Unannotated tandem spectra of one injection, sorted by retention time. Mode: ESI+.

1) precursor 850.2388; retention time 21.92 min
{73.0470[13]  223.0639[21]  281.0512[12]  297.0827[13]  299.0627[15]  341.0186[12]  355.0705[100]  356.0710[27]  357.0699[18]  359.0295[19]  371.1020[52]  372.1021[19]  373.0988[10]  429.0892[24]  430.0903[10]  445.1204[32]  446.1209[12]  815.2157[8]}

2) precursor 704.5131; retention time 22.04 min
{67.0546[3]  71.0862[3]  81.0696[7]  85.1015[3]  95.0859[5]  97.1008[3]  109.1019[4]  134.9821[4]  169.0259[4]  239.2388[5]  573.4916[12]  574.4929[7]  575.5042[100]  576.5074[36]  577.5112[13]}

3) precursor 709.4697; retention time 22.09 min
{95.0851[5]  134.9827[55]  575.5040[17]  576.5079[6]  577.5117[8]  597.4855[17]  598.4876[5]  599.4974[6]  707.4655[10]  709.4799[100]}

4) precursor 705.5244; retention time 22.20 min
{81.0714[3]  83.0858[4]  85.1014[3]  95.0856[9]  109.1015[5]  134.9820[14]  169.0263[4]  239.2369[4]  263.2362[4]  574.4903[5]  575.5029[100]  576.5074[36]  577.5131[11]  597.4879[5]}

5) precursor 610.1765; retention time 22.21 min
{73.0469[80]  91.0573[16]  149.0455[24]  167.0563[12]  221.0846[25]  223.0645[28]  225.0423[14]  239.0942[14]  267.0002[17]  281.0518[35]  285.0098[22]  297.0829[24]  299.0623[56]  355.0703[100]  356.0713[30]  357.0685[18]  373.0804[12]  610.1850[94]}

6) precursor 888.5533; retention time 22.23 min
{441.2968[4]  455.3111[6]  469.3286[6]  531.2396[5]  549.2511[4]  559.2325[3]  591.2606[100]  592.2621[35]  593.2679[9]  608.2621[15]  609.2692[48]  610.2745[18]  869.5584[8]  870.5598[7]}

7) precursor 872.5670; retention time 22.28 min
{441.2977[7]  455.3182[9]  533.2537[23]  534.2583[8]  592.2662[22]  593.2756[50]  594.2780[18]  872.5770[100]}

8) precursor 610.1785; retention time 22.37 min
{73.0467[74]  91.0572[17]  147.0655[13]  149.0455[24]  167.0560[9]  221.0848[20]  239.0952[18]  266.9981[12]  281.0506[20]  285.0088[18]  299.0618[21]  355.0695[85]  356.0710[25]  357.0682[15]  400.9828[8]  418.9962[6]  577.1299[8]  610.1843[100]}

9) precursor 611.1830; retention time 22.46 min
{73.0467[96]  91.0573[21]  147.0655[24]  149.0447[24]  167.0569[12]  221.0847[29]  239.0954[27]  266.9995[17]  281.0504[13]  285.0086[21]  299.0627[22]  355.0695[100]  356.0694[35]  357.0677[21]  400.9844[10]  418.9953[10]  577.1272[13]  611.1834[73]}

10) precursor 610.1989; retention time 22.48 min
{73.0468[99]  91.0573[25]  147.0659[19]  149.0456[24]  167.0563[13]  221.0837[21]  239.0953[22]  266.9982[15]  281.0502[13]  285.0091[23]  299.0602[25]  300.0615[6]  355.0699[100]  356.0712[29]  357.0673[18]  400.9824[9]  418.9958[9]  577.1257[9]}

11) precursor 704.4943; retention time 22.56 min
{71.0858[3]  95.0855[9]  109.1017[4]  123.1169[5]  134.9824[6]  169.0267[5]  239.2360[4]  573.4862[11]  574.4937[6]  575.5031[100]  576.5059[35]  577.5116[8]}

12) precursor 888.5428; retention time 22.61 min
{441.2968[4]  469.3305[7]  531.2438[4]  549.2492[6]  559.2393[5]  591.2602[100]  592.2638[34]  593.2654[8]  608.2654[19]  609.2717[55]  610.2707[19]  611.2814[4]  869.5543[10]  870.5638[6]}

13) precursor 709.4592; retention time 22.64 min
{134.9822[100]  575.5045[23]  576.5071[14]  577.5107[11]  578.5176[8]  597.4883[29]  598.4938[15]  707.4615[28]}

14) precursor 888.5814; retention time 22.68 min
{441.2971[5]  469.3275[7]  531.2397[7]  549.2503[6]  559.2321[5]  591.2595[100]  592.2648[32]  593.2692[7]  608.2640[17]  609.2689[54]  610.2734[19]  611.2750[5]  869.5576[9]  870.5576[7]  888.5710[56]}

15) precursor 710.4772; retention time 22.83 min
{95.0863[15]  134.9823[100]  575.5020[32]  576.5084[17]  597.4878[36]  598.4888[18]  708.4738[10]  710.4844[77]}

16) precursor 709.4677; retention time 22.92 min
{95.0860[5]  134.9824[53]  575.5040[16]  576.5067[7]  577.5089[6]  597.4851[18]  598.4894[10]  707.4619[15]  709.4776[100]}

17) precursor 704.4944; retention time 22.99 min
{71.0864[4]  81.0710[3]  85.1012[4]  95.0859[6]  109.1014[5]  134.9839[5]  169.0255[5]  239.2374[3]  313.2751[3]  573.4888[14]  574.4888[4]  575.5045[100]  576.5086[39]  577.5142[7]}

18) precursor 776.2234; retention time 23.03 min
{73.0474[20]  223.0642[33]  281.0518[24]  297.0832[15]  299.0625[29]  341.0187[16]  355.0711[100]  356.0717[27]  357.0686[15]  359.0295[24]  371.1024[94]  372.1020[31]  373.1005[21]  429.0903[23]  445.1214[52]  446.1223[18]  503.1073[13]  504.1115[12]}

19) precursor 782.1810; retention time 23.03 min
{73.0470[4]  355.0678[4]  356.0710[4]  357.0662[4]  372.1020[5]  373.0978[8]  782.1898[100]}

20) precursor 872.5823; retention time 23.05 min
{533.2582[16]  534.2559[8]  592.2711[14]  593.2764[52]  594.2777[12]  872.5775[100]}

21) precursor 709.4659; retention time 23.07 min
{95.0850[11]  134.9825[100]  575.5045[32]  576.5079[16]  577.5107[9]  597.4837[28]  598.4880[17]  707.4656[15]}

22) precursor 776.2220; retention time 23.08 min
{73.0468[26]  223.0643[41]  281.0521[22]  297.0830[18]  299.0621[24]  341.0197[17]  355.0707[100]  356.0714[33]  357.0684[18]  359.0284[19]  371.1017[77]  372.1024[23]  373.0999[15]  429.0890[24]  445.1213[44]  446.1212[14]  503.1080[18]  776.2321[25]}

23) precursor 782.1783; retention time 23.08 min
{73.0472[4]  223.0646[2]  225.0612[2]  283.0479[2]  355.0697[3]  356.0718[4]  357.0683[5]  358.0678[4]  359.0641[2]  371.1017[3]  372.1027[3]  373.0975[4]  374.0992[2]  447.1210[2]  448.1200[2]  779.2252[2]  780.2288[3]  782.1899[100]}

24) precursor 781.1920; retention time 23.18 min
{73.0468[4]  149.0455[2]  223.0647[4]  225.0616[3]  355.0706[7]  356.0703[4]  357.0680[9]  358.0709[3]  371.1014[5]  372.1027[5]  373.1007[6]  445.1204[2]  446.1230[2]  447.1194[4]  505.1117[2]  778.2308[4]  779.2308[4]  781.1877[100]}

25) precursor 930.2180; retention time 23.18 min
{73.0473[5]  355.0708[13]  356.0700[11]  357.0704[13]  358.0709[7]  371.1007[10]  372.1042[7]  373.0991[14]  374.1026[8]  430.0909[7]  431.0880[9]  432.0910[4]  447.1196[8]  485.3034[6]  927.2708[13]  928.2654[11]  930.2280[100]}

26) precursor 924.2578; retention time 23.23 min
{73.0469[12]  223.0639[21]  281.0515[17]  299.0617[19]  341.0172[15]  355.0700[100]  356.0714[34]  357.0673[17]  359.0276[21]  371.1010[85]  372.1017[33]  373.0992[17]  429.0896[54]  430.0884[20]  431.0857[13]  445.1194[33]  446.1201[15]  924.2684[38]}

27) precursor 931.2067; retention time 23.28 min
{355.0705[4]  356.0720[4]  357.0682[6]  358.0686[4]  371.0998[5]  373.0971[5]  731.4617[4]  928.2637[5]  929.2239[100]}

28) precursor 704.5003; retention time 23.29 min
{71.0857[4]  81.0702[4]  95.0865[7]  109.1017[4]  123.1172[3]  134.9821[4]  169.0260[4]  239.2383[4]  313.2752[4]  573.4901[12]  574.4902[4]  575.5053[100]  576.5059[40]  577.5125[10]}

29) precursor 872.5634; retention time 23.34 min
{533.2563[17]  592.2712[16]  593.2760[49]  594.2823[20]  872.5762[100]}

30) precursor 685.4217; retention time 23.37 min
{573.4825[19]  575.5057[100]  576.5065[48]}

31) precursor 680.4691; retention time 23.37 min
{439.2041[6]  495.2670[49]  496.2699[16]  551.3303[49]  552.3315[20]  553.3346[5]  607.3914[33]  608.3958[15]  663.4545[100]  664.4583[43]  665.4611[12]}

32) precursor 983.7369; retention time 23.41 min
{469.3297[14]  470.3347[4]  537.3945[100]  538.3987[30]  539.3964[7]}

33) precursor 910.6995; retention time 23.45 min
{141.1641[6]  149.0237[25]  167.0342[11]  447.3470[20]  448.3510[6]  469.3291[100]  470.3330[7]}

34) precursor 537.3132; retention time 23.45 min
{189.0160[6]  329.1741[5]  469.3283[100]  470.3326[32]}

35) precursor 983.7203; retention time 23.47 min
{469.3296[19]  470.3328[7]  537.3966[100]  538.3994[33]  539.3995[8]}

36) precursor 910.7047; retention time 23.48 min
{141.1644[7]  149.0238[25]  167.0343[13]  447.3474[22]  448.3519[6]  469.3297[100]  470.3331[6]}

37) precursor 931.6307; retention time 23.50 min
{469.3288[5]  485.3033[100]  486.3071[29]  487.3031[13]  929.2260[10]}

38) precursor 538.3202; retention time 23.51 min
{64.9772[7]  329.1715[7]  469.3296[100]  470.3329[31]  471.3365[6]}

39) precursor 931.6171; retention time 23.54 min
{469.3307[7]  485.3030[100]  486.3065[39]  487.3032[11]  731.4682[6]  929.2239[13]}

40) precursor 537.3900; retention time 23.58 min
{469.3302[26]  470.3338[8]  537.3961[100]}

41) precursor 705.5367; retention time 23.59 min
{57.0694[5]  81.0705[4]  95.0859[6]  109.1016[5]  123.1165[4]  134.9822[13]  169.0259[6]  239.2379[7]  263.2367[4]  313.2743[5]  469.3266[3]  573.4898[4]  574.4939[6]  575.5035[100]  576.5082[41]  577.5097[8]  597.4808[5]}

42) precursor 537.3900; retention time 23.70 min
{64.9777[2]  469.3296[9]  470.3344[3]  537.3958[100]}

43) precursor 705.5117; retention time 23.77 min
{57.0702[3]  67.0539[3]  81.0702[6]  95.0857[8]  109.1014[4]  123.1168[6]  134.9824[10]  169.0262[5]  573.4899[5]  574.4897[6]  575.5034[100]  576.5074[44]  577.5123[12]  597.4836[6]}

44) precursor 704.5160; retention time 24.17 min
{67.0546[3]  71.0858[4]  81.0696[4]  95.0863[5]  109.1013[4]  134.9829[4]  169.0264[5]  573.4870[11]  574.4924[5]  575.5038[100]  576.5073[37]  577.5135[8]}

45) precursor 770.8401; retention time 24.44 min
{90.9769[26]  158.9645[24]  226.9517[100]  227.9546[3]  288.9231[3]  294.9396[6]  362.9268[29]  430.9143[25]  498.9017[32]  566.8885[21]  634.8767[17]  702.8616[9]}

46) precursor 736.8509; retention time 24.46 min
{90.9767[58]  158.9644[27]  226.9516[100]  227.9550[6]  262.9224[6]  294.9397[8]  362.9256[36]  424.8968[5]  430.9131[30]  498.9029[10]  566.8893[11]  634.8802[5]  702.8647[6]}

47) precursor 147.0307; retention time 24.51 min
{60.9866[17]  62.9290[91]  62.9824[9]  64.9273[76]  64.9777[8]  78.9971[10]  80.9929[17]  82.9880[14]  90.9883[6]  99.0042[11]  100.9988[19]  106.0048[26]  121.9663[61]  123.9648[42]  124.0155[100]  131.9624[10]  133.9606[13]  142.0258[11]}

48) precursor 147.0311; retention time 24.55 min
{60.9865[14]  62.9289[27]  62.9822[12]  64.9272[31]  64.9778[11]  78.9970[14]  80.9930[22]  82.9885[13]  90.9883[7]  97.0075[9]  99.0038[17]  100.9995[21]  106.0048[31]  120.9911[6]  121.9669[14]  123.9648[15]  124.0155[100]  142.0266[9]}

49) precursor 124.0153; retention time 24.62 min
{55.9342[16]  56.9647[75]  57.9343[14]  61.0085[5]  70.0126[23]  72.9369[7]  79.0178[51]  84.9599[100]  88.0232[89]  90.9481[8]  97.0284[55]  99.9482[14]  102.9704[11]  122.0984[9]  124.0155[5]}

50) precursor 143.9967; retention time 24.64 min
{56.9422[19]  60.9865[24]  62.9291[92]  62.9821[19]  64.9273[25]  64.9780[14]  78.9969[26]  80.9929[40]  82.9887[16]  90.9886[16]  97.0082[13]  99.0036[36]  100.9994[25]  106.0048[32]  121.9668[47]  122.0197[21]  124.0154[100]  131.9621[11]}

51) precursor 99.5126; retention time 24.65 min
{56.9646[100]  57.9345[13]  59.9297[6]  61.0070[8]  70.0128[16]  72.9366[5]  77.0177[3]  79.0179[41]  87.0037[3]  88.0233[73]  97.0105[7]  97.0288[25]  98.0072[4]}

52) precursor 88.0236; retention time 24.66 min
{54.9373[5]  55.9344[36]  57.9347[100]  59.9309[4]  65.9922[4]  70.9422[3]  72.9371[27]  74.9978[5]  81.9371[3]  84.0027[6]}

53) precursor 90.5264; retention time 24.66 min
{54.9370[4]  55.9344[35]  56.9647[3]  57.9347[100]  59.9303[39]  61.9280[8]  71.0289[4]  71.9403[4]  72.9371[21]  74.9977[4]  80.0345[6]  84.0032[4]  87.0042[18]  88.0039[8]}

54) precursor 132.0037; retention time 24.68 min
{57.9347[56]  59.9301[26]  62.9290[7]  78.9986[17]  80.9930[13]  88.0043[67]  89.0022[26]  97.0097[100]  98.0077[33]  99.0043[14]  106.0150[45]  107.0130[17]  115.9644[26]  116.9721[30]  117.9598[11]  118.9675[13]  126.9683[11]  128.9630[8]}

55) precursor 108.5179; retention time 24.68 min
{55.9343[23]  57.9347[100]  71.9403[5]  72.9372[25]  74.9977[6]  77.9988[14]  78.9990[15]  81.9377[4]  84.0023[5]  86.0066[5]  87.0041[73]  88.0044[61]  90.9479[14]  96.0098[29]  97.0099[76]  99.9482[28]  101.9489[6]  106.0152[29]}

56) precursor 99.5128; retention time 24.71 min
{55.9345[3]  56.9647[100]  57.9345[16]  59.9303[8]  61.0069[6]  70.0129[19]  72.9370[5]  77.0172[4]  79.0181[37]  88.0234[65]  97.0094[6]  97.0285[20]}

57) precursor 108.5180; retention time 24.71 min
{55.9343[32]  57.9347[71]  71.9406[4]  72.9371[32]  74.9978[4]  77.9988[20]  78.9990[11]  81.9372[5]  86.0064[8]  87.0041[100]  88.0046[47]  90.9480[16]  96.0098[42]  97.0100[60]  99.9484[36]  100.9442[4]  101.9490[4]  106.0156[23]}

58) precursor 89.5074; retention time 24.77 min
{53.9386[6]  55.9342[100]  57.9348[11]  59.9301[6]  70.9417[5]  72.9369[65]  74.9973[4]  77.9980[4]  81.9373[7]  84.0026[3]  87.0043[37]}

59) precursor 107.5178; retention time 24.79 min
{55.9342[35]  72.9371[32]  77.9988[17]  81.9375[5]  86.0065[7]  87.0042[100]  90.9480[16]  95.0120[3]  96.0096[50]  99.9482[40]  100.9440[3]  105.0149[3]}

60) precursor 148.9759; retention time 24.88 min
{55.9346[8]  60.9868[11]  62.9818[15]  64.9272[5]  64.9781[15]  71.9295[8]  72.9374[6]  78.9972[18]  80.9927[27]  82.9882[20]  90.9888[11]  97.0079[9]  99.0039[21]  100.9991[27]  106.0048[32]  120.9902[5]  124.0154[100]  142.0252[11]}

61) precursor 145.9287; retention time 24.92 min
{55.9341[9]  60.9863[26]  62.9292[9]  62.9821[22]  64.9777[16]  78.9971[26]  80.9927[37]  82.9887[14]  88.9923[9]  90.9885[12]  97.0081[14]  99.0039[36]  100.9991[23]  104.0093[11]  106.0047[37]  122.0202[22]  124.0154[100]  142.0263[10]}

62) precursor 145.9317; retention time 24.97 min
{60.9865[28]  62.9821[23]  64.9776[17]  72.9371[8]  78.9970[24]  80.9927[35]  82.9888[15]  88.9922[8]  90.9892[15]  92.9840[9]  97.0077[15]  99.0034[39]  100.9991[30]  104.0091[15]  106.0046[37]  122.0198[21]  124.0155[100]  142.0258[9]}

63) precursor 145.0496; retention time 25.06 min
{55.9343[9]  56.9423[9]  60.9862[28]  62.9821[21]  64.9778[18]  78.9973[22]  80.9930[36]  82.9885[19]  88.9931[7]  90.9884[9]  97.0081[15]  99.0039[40]  100.9992[20]  104.0089[18]  106.0046[30]  122.0201[22]  124.0155[100]  142.0264[9]}

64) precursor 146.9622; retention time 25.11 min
{60.9863[22]  62.9819[10]  64.9777[12]  72.9376[5]  78.9972[18]  80.9929[28]  82.9885[15]  88.9929[6]  90.9889[7]  97.0076[15]  99.0036[25]  100.9990[20]  104.0089[8]  106.0045[29]  122.0197[17]  124.0154[100]  134.0106[7]  142.0257[10]}

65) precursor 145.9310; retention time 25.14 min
{60.9865[20]  62.9825[13]  64.9778[17]  72.9372[7]  78.9970[24]  80.9927[32]  82.9882[15]  88.9932[9]  90.9883[12]  97.0082[12]  99.0034[24]  100.9992[21]  104.0088[13]  106.0046[33]  120.9908[5]  122.0198[23]  124.0153[100]  142.0257[12]}

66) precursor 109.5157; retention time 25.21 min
{55.9343[38]  57.9347[6]  59.9301[3]  72.9372[37]  77.9988[11]  81.9375[5]  86.0065[6]  87.0042[100]  88.0043[3]  90.9480[20]  95.0113[4]  96.0095[56]  97.0101[3]  99.9483[43]  100.9444[3]  105.0149[6]}

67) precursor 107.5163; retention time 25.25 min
{55.9342[33]  72.9372[35]  77.9990[10]  81.9378[5]  86.0066[8]  87.0042[100]  90.9478[18]  95.0122[5]  96.0097[58]  99.9484[41]  105.0147[5]}

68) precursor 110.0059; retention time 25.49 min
{55.9344[41]  57.9345[6]  59.9300[4]  70.9420[3]  72.9373[29]  77.9991[13]  81.9375[6]  86.0065[3]  87.0042[100]  90.9479[21]  95.0115[4]  96.0097[67]  97.0103[6]  97.9541[3]  99.9482[35]  100.9452[4]  105.0149[6]}

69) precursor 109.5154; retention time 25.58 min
{55.9344[41]  56.9646[4]  57.9349[10]  70.9412[4]  72.9371[44]  77.9986[17]  81.9372[6]  86.0072[6]  87.0043[100]  90.9480[24]  96.0100[67]  97.0096[5]  99.9481[42]  100.9432[4]}

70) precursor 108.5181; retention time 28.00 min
{55.9342[41]  57.9347[20]  72.9372[39]  77.9986[15]  81.9376[6]  86.0072[5]  87.0043[100]  88.0043[6]  90.9478[25]  95.0121[7]  96.0094[61]  97.0097[19]  99.9480[47]  105.0155[7]  106.0154[11]}

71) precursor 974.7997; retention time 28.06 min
{90.9769[45]  158.9643[30]  226.9518[100]  294.9391[6]  362.9275[31]  430.9141[37]  498.9012[17]  566.8914[13]  634.8787[8]  702.8636[13]  770.8533[9]  838.8378[13]  906.8251[10]  940.8145[4]}

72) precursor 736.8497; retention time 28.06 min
{90.9767[57]  158.9649[38]  226.9516[100]  294.9389[7]  362.9269[30]  430.9139[38]  431.9188[3]  498.9014[12]  566.8889[11]  634.8775[9]  702.8633[8]}

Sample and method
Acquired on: impact II
Sample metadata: dose: Low concentration; method: reversed-phase, positive mode; material: standard mixture of 134 endogenous metabolites; run type: standard
Data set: MetaboLights MTBLS1572 - GNPS Comparison of Full-Scan, Data-Dependent, and Data-Independent Acquisition Modes in Liquid Chromatography-Mass Spectrometry Based Untargeted Metabolomics.
